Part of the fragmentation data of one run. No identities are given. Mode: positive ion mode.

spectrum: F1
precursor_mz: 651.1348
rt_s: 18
mass	Abund
651.134	21
403.015	3
360.053	7
359.044	60
337.064	3
316.086	12
315.081	100
269.047	3

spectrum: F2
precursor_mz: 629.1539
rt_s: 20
mass	Abund
629.149	6
338.065	11
337.063	100
315.082	10
204.026	3

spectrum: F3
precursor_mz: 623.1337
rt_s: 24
mass	Abund
623.136	32
558.009	5
540.004	25
477.989	4
475.997	10
455.988	3
415.970	4
413.979	5
393.968	8
352.946	4
349.054	7
337.065	3
332.050	7
331.047	100
291.946	4
288.059	3
287.058	18
269.049	3
261.078	4
243.067	3
207.044	4
179.052	3

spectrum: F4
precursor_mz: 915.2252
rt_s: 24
mass	Abund
629.150	4
625.135	6
624.139	28
623.137	100
623.052	5
353.052	2
349.052	5
337.063	6
336.043	3
335.033	2
333.049	7
332.055	10
331.047	91
315.083	6
293.105	3
287.057	11
269.042	4
225.059	4

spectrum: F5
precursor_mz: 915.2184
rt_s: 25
mass	Abund
629.152	3
625.148	4
624.137	16
623.136	100
623.064	2
349.055	6
337.063	12
333.044	2
332.052	5
331.048	53
316.078	4
315.082	6
287.055	5
153.034	3

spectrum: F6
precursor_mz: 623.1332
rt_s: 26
mass	Abund
623.135	57
558.013	12
540.007	55
477.993	8
475.999	5
455.988	7
415.968	5
413.979	7
351.958	7
349.057	10
332.047	16
331.048	100
305.067	9
292.923	6
290.926	7
289.942	7
287.055	30
267.942	9
251.037	9
245.042	7
243.064	8
227.925	6

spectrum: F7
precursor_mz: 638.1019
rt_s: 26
mass	Abund
570.853	5
349.010	6
334.012	3
326.122	4
316.095	4
295.101	6
295.074	3
294.108	19
293.101	100
248.146	3
230.148	7
160.060	52
133.067	6
132.064	4

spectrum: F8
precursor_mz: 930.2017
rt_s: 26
mass	Abund
878.274	3
699.043	3
683.069	4
671.161	2
667.104	2
642.108	3
639.110	2
638.098	21
637.158	2
520.952	3
520.060	4
375.002	2
353.020	5
349.027	5
316.081	3
315.082	27
303.037	3
295.105	6
294.100	9
293.099	100
247.094	3
160.061	13

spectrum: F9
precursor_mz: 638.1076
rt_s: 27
mass	Abund
638.098	2
347.012	2
346.028	3
342.024	2
331.051	4
295.106	2
294.104	16
293.099	100
293.057	3
247.096	5
203.010	3
161.063	5
160.064	22
133.070	3
132.068	3

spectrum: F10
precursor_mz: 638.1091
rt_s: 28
mass	Abund
349.009	4
347.008	2
346.021	3
337.064	2
315.092	4
303.023	2
294.104	17
293.098	100
199.021	4
161.062	4
160.060	19
132.067	8

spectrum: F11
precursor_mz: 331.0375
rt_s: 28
mass	Abund
306.077	34
305.071	68
303.048	16
287.063	100
287.019	15
269.045	38
261.045	18
251.037	22
243.066	16
227.059	17
227.037	28
225.058	38
218.031	25
216.023	31
215.042	19
207.048	17
201.054	18
183.044	23
181.068	19
138.017	15
137.002	20
126.022	22

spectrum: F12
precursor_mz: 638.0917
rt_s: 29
mass	Abund
381.036	4
349.016	9
346.169	3
315.085	10
307.019	3
305.026	4
296.340	2
295.102	17
294.304	2
294.096	10
293.100	100
293.010	6
259.035	3
249.104	4
161.065	2
160.060	42
132.064	3

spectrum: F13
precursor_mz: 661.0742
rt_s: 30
mass	Abund
661.079	41
622.017	3
576.086	3
571.073	3
561.052	3
546.072	5
529.047	5
511.056	3
488.040	3
480.914	3
406.011	3
338.058	4
316.085	18
315.082	100
293.080	4
276.149	5
266.873	3
257.072	8

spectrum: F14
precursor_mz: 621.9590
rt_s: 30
mass	Abund
541.014	5
540.004	38
496.004	7
477.985	9
413.972	8
393.977	14
351.963	5
350.063	5
349.057	21
332.061	11
331.952	7
331.047	100
311.946	5
309.954	6
290.927	7
287.055	11
285.954	6
243.068	5
229.923	13
207.044	6
181.066	10
164.958	6

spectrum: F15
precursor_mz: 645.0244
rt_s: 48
mass	Abund
600.966	100
557.114	40
531.920	33
502.717	62
434.875	43
359.049	67

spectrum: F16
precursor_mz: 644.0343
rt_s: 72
mass	Abund
632.419	42
626.826	30
622.017	37
582.846	32
574.900	35
570.850	47
547.843	63
510.922	38
498.761	42
454.806	38
434.953	42
384.931	32
382.871	97
83.024	100

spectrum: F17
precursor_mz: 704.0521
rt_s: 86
mass	Abund
645.018	22
644.013	100
634.902	6
585.839	8
558.789	5
427.977	9
402.880	11
395.947	10
384.934	8
334.828	9
273.876	5

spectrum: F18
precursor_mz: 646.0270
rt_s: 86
mass	Abund
644.008	100
643.929	10
643.824	5
547.008	7
545.398	7
540.874	4
526.885	5
509.366	6
500.671	5
484.878	5
443.219	13
439.949	5
348.029	6
149.016	4

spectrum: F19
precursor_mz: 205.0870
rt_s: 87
mass	Abund
189.073	11
188.072	100
159.093	3
146.062	30
132.086	3
118.069	5

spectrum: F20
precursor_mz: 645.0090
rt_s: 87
mass	Abund
622.027	71
562.731	73
546.797	53
517.010	80
418.743	80
404.858	100
318.817	62
249.063	42
200.958	51

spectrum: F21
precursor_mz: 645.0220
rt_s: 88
mass	Abund
637.899	31
574.768	31
564.305	49
542.869	67
530.753	53
519.875	100
512.730	37
81.108	31

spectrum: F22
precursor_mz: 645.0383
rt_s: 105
mass	Abund
570.819	63
535.802	54
520.828	100
510.938	77
509.960	84
442.811	54
422.940	72
161.019	70
83.020	70

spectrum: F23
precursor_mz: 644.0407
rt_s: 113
mass	Abund
508.002	57
478.917	48
412.883	100
308.867	46

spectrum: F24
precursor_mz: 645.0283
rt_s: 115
mass	Abund
582.986	37
573.826	41
564.878	65
554.965	45
546.968	47
542.812	75
510.844	49
490.815	100
486.715	39
468.963	55
465.172	78
460.815	37
411.058	65
358.037	43
357.019	47
325.039	67

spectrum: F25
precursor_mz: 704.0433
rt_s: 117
mass	Abund
660.905	6
659.932	12
646.888	8
645.019	34
644.010	100
642.880	6
634.160	10
632.877	7
590.936	6
586.940	9
583.788	9
552.937	6
544.955	6
532.878	9
408.361	6
301.221	8
274.245	9

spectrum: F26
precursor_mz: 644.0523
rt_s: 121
mass	Abund
592.473	76
556.958	48
556.905	39
541.971	70
498.921	35
494.720	39
438.203	50
402.885	100

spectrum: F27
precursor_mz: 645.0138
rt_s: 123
mass	Abund
645.016	100
596.929	54
594.673	48
581.270	50
574.846	50
571.767	90
568.820	52
545.899	50
540.050	58
504.856	33
474.888	63
449.889	42
372.986	50
336.009	56
304.917	52
198.893	50

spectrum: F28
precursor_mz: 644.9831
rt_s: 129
mass	Abund
479.436	70
425.931	100
402.008	51

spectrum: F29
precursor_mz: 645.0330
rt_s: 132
mass	Abund
577.685	45
562.133	40
560.786	64
548.883	62
546.833	100
540.364	74
536.824	45
528.863	74
522.897	62
492.971	100
457.977	60
394.901	88
361.246	76
332.950	45
315.010	48
135.004	74

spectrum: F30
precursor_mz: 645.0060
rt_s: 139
mass	Abund
645.009	100
614.766	58
606.992	42
593.332	75
562.871	62
545.948	56
521.841	48
463.916	42
390.877	52
380.913	37
161.010	50

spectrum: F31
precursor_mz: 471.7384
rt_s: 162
mass	Abund
463.240	36
457.301	27
454.352	35
453.336	40
397.668	22
383.194	39
373.002	27
354.090	36
334.122	25
325.147	41
317.127	17
293.977	38
286.857	20
270.032	45
246.192	55
245.191	23
232.988	36
227.121	28
202.108	30
173.129	35
132.104	100
123.954	45

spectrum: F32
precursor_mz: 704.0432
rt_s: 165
mass	Abund
702.441	9
701.379	29
671.646	13
660.854	7
656.760	7
645.021	39
644.013	100
621.837	9
587.667	7
579.951	8
578.754	12
559.980	10
502.827	10
488.828	9
484.809	7
451.027	10
428.763	10
424.856	7
418.160	11
323.943	13
143.058	10
96.926	7

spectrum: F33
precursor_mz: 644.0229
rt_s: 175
mass	Abund
644.014	100
641.330	7
606.315	6
582.895	12
539.718	10
526.440	8
499.833	9
492.882	7
483.889	8
413.282	6
412.278	15
408.852	6
358.911	8
344.891	9
338.831	9
320.851	6
320.258	9
302.898	7
265.882	10
238.129	7
86.097	9
83.021	9

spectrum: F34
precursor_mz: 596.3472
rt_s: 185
mass	Abund
596.347	33
594.344	20
593.428	16
593.326	79
543.834	13
540.990	13
537.114	17
515.912	18
496.954	14
496.309	15
493.044	17
477.951	16
470.267	61
469.255	36
468.234	12
446.661	25
406.418	20
345.175	37
344.173	100
344.099	15
343.159	17
272.154	14

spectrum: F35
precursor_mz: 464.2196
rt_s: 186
mass	Abund
464.219	100
456.674	5
420.787	3
405.794	3
390.184	3
374.208	4
338.963	3
332.169	3
313.004	3
303.128	4
297.125	24
290.007	3
288.162	13
270.927	3
262.065	3
255.103	3
251.094	3
210.117	5
183.091	3
146.086	3
131.053	4
80.000	3

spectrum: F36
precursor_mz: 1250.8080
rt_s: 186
mass	Abund
1247.106	18
1238.615	14
1237.030	18
1214.010	17
1172.766	22
1158.867	22
1060.209	13
952.781	16
908.500	12
869.364	17
719.862	12
629.806	12
589.238	14
508.729	13
366.138	18
274.094	100
204.087	74
186.074	21
168.067	40
151.126	12
138.053	25
109.030	13

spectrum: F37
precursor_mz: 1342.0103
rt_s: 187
mass	Abund
1338.352	24
1334.979	21
1334.312	21
1329.373	20
1327.912	30
1327.462	20
1288.268	30
1280.765	29
1240.882	22
1185.711	22
1156.101	20
983.795	23
983.467	32
927.448	23
658.234	27
366.142	65
292.102	42
275.101	20
274.094	89
204.087	100
168.065	54
138.055	70

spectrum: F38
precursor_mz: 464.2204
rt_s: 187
mass	Abund
464.218	100
447.237	2
372.975	3
352.963	2
348.865	3
332.182	2
331.181	3
319.081	2
317.153	2
310.894	3
299.939	3
298.130	6
297.123	18
297.078	2
289.306	3
288.169	3
286.898	2
270.982	3
253.104	2
249.141	3
238.113	2
230.116	3

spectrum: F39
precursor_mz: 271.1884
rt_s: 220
mass	Abund
271.189	100
251.203	7
246.061	7
234.934	8
221.099	8
196.144	7
171.115	5
170.996	10
159.043	6
151.149	4
137.095	11
119.089	5
111.076	4
106.087	10

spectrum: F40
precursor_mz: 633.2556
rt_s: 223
mass	Abund
633.258	100
498.219	12
485.972	10
471.811	9
460.268	9
459.342	12
456.321	16
450.857	11
445.166	9
427.166	11
396.848	12
318.347	9
316.138	10
313.114	10
300.140	32
299.137	36
297.130	9
281.132	10
273.126	14
270.101	10
156.037	12
147.973	10

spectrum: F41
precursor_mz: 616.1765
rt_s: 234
mass	Abund
616.174	100
614.189	9
583.254	7
578.182	6
557.163	10
545.969	7
509.861	6
498.153	9
483.520	8
478.749	9
446.980	8
410.151	8
341.248	6
322.944	7
315.135	8
305.156	7
300.144	7
287.963	8
249.927	8
231.844	10
229.920	7
136.967	9

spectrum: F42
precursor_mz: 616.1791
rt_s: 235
mass	Abund
616.178	100
614.186	4
614.124	5
613.873	3
600.275	4
558.180	6
557.166	15
546.566	5
500.143	3
498.151	15
497.235	4
495.583	3
484.032	3
480.199	4
479.209	4
446.023	5
415.800	3
408.986	5
390.834	4
383.344	5
289.944	4
155.029	3

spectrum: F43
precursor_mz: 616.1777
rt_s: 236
mass	Abund
616.176	100
614.180	8
558.168	6
557.164	27
556.166	3
555.237	3
498.148	12
497.171	2
494.156	3
479.204	3
473.781	2
442.067	4
440.078	2
393.967	3
335.217	2
331.957	3
274.933	3
273.944	2
238.977	2
229.089	2
216.996	2
144.076	2

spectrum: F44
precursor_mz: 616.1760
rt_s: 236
mass	Abund
616.177	100
614.175	6
596.115	2
559.183	2
558.167	5
557.164	14
556.187	2
544.796	1
529.650	2
509.987	1
501.754	2
499.280	2
498.151	10
483.405	1
467.538	1
455.726	1
332.853	3
314.148	1
302.130	1
299.140	2
291.223	1
255.866	1

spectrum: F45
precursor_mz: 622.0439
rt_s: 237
mass	Abund
618.174	13
584.415	12
579.127	9
559.020	14
558.012	18
551.860	12
540.007	100
477.989	30
476.016	9
459.851	9
457.982	14
411.301	12
393.970	18
331.951	12
311.960	10
290.929	25
289.941	9
287.951	10
273.221	16
255.224	15
148.120	9
134.971	10

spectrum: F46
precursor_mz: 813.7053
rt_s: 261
mass	Abund
774.973	5
772.007	6
762.602	11
753.377	7
752.646	5
728.552	4
725.126	6
711.629	8
687.922	6
672.125	7
663.303	6
643.651	5
619.088	8
596.833	6
484.206	9
437.190	6
420.801	5
405.045	6
185.077	8
184.075	100
167.097	7
129.103	5

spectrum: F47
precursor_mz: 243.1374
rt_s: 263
mass	Abund
243.138	100
238.882	16
233.883	13
220.869	5
215.890	9
201.974	6
192.880	9
148.113	5
116.966	5
94.081	5

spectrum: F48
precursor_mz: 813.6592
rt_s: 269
mass	Abund
811.649	2
810.580	3
793.646	4
790.075	6
775.527	2
747.980	3
741.008	3
727.833	5
702.599	3
667.952	4
666.981	5
666.025	2
656.396	5
641.127	5
627.531	4
369.351	3
359.783	5
278.858	5
225.227	5
215.939	4
184.076	100
134.064	6

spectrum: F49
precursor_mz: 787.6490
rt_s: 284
mass	Abund
770.549	3
745.629	2
699.804	3
697.016	4
677.039	3
639.635	2
619.287	3
589.431	3
586.604	2
440.736	2
364.240	2
299.141	3
268.139	2
186.076	4
185.076	3
184.075	100
184.038	3
183.851	3
169.126	3
166.057	3
162.910	2
124.999	4

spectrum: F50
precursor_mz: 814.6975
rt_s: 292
mass	Abund
814.691	11
185.075	3
184.074	100

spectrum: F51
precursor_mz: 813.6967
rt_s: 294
mass	Abund
813.687	28
185.076	9
184.075	100

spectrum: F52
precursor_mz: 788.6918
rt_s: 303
mass	Abund
786.604	10
185.077	4
184.074	100

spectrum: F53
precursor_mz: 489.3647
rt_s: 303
mass	Abund
487.345	100
473.374	12
473.243	15
451.372	10
447.204	18
446.254	9
395.910	20
384.693	11
379.266	11
375.347	12
363.702	9
311.954	9
282.245	11
277.215	11
271.093	9
266.902	11
239.184	11
189.177	12
163.151	12
153.125	11
141.069	14
81.069	12

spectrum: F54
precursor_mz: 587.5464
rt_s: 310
mass	Abund
587.551	100
584.363	7
584.251	10
565.299	6
547.297	8
538.319	9
526.962	8
515.323	7
431.305	14
426.332	9
371.257	7
333.112	6
325.131	8
299.141	11
298.152	6
290.214	7
233.009	7
228.985	7
213.020	6
184.077	12
135.080	8
112.953	9

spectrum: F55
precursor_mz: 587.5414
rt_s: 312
mass	Abund
587.550	100
585.254	8
573.436	5
512.097	5
507.367	6
486.668	6
485.945	5
457.104	5
436.811	6
431.297	7
426.808	5
413.295	6
377.758	5
331.126	6
310.211	7
291.234	5
264.268	7
264.216	6
222.042	5
197.109	5
193.092	6
146.915	5

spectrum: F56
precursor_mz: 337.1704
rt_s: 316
mass	Abund
337.170	100
335.212	11
333.143	9
298.109	11
297.115	10
281.098	13
253.070	13
245.045	18
239.064	17
225.040	9
223.029	11
213.045	12
211.028	9
201.014	12
199.030	17
199.001	8
189.008	18
185.011	19
184.983	12
172.992	10
153.984	14
142.998	9

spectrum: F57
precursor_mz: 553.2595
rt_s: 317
mass	Abund
553.252	100
551.633	14
551.366	14
550.643	32
540.444	10
534.197	8
531.007	8
529.307	17
503.463	9
497.358	10
492.831	9
435.806	8
421.244	14
413.264	9
361.230	9
353.270	11
343.215	11
293.212	12
218.916	9
187.146	10
174.994	10
137.048	10

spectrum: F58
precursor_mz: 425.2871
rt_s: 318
mass	Abund
425.288	100
423.400	12
405.326	9
397.259	6
387.320	10
387.263	5
377.341	6
359.336	5
352.999	6
341.244	6
339.167	8
329.107	9
313.044	6
284.819	11
261.860	6
237.142	8
228.204	6
221.228	9
209.167	8
171.006	5
141.983	4
83.086	7

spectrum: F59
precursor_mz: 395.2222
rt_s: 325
mass	Abund
379.314	25
373.212	25
372.201	31
367.198	44
351.189	18
350.199	35
349.194	100
333.181	31
331.178	60
315.162	44
313.171	89
311.153	27
265.099	24
189.023	16
187.028	38
184.986	41
184.076	24
173.011	60
170.994	20
160.988	40
156.980	17
154.996	21

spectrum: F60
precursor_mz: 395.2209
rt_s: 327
mass	Abund
393.218	16
374.213	29
372.203	31
367.198	66
351.191	32
349.187	75
333.168	33
332.174	27
331.179	100
315.174	20
314.171	22
313.172	55
265.278	17
264.268	16
209.085	16
203.025	17
190.012	15
189.007	18
184.071	36
173.013	22
172.991	15
158.997	31

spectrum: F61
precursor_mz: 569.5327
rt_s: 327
mass	Abund
569.535	100
566.591	3
566.541	3
566.492	3
566.401	3
551.525	4
545.364	4
506.172	3
431.320	4
383.325	3
371.164	3
328.201	3
317.250	3
311.312	5
310.328	6
286.809	3
283.282	9
282.301	4
282.279	5
240.229	3
188.153	3
184.078	3

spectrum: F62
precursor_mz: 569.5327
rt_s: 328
mass	Abund
569.537	100
567.327	11
566.682	6
566.560	8
551.529	12
526.311	8
525.316	7
480.192	6
453.253	6
431.300	6
430.375	7
349.208	7
339.166	8
311.316	12
310.309	15
299.307	12
283.291	7
282.278	12
184.070	7
183.068	6
125.006	8
81.071	7

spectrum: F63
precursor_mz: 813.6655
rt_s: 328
mass	Abund
810.599	2
185.078	5
184.074	100

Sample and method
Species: Homo sapiens
Instrument: maXis
Preparation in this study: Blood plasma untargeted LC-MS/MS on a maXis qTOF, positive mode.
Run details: method: LC-MS/MS positive mode maXis; clinical group: after antibiotics; time: 480 min after dosing; treatment: probe drugs (omeprazole, dextromethorphan, caffeine, midazolam); material: blood plasma
Data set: INN - Drug Metabolism Blood
MassIVE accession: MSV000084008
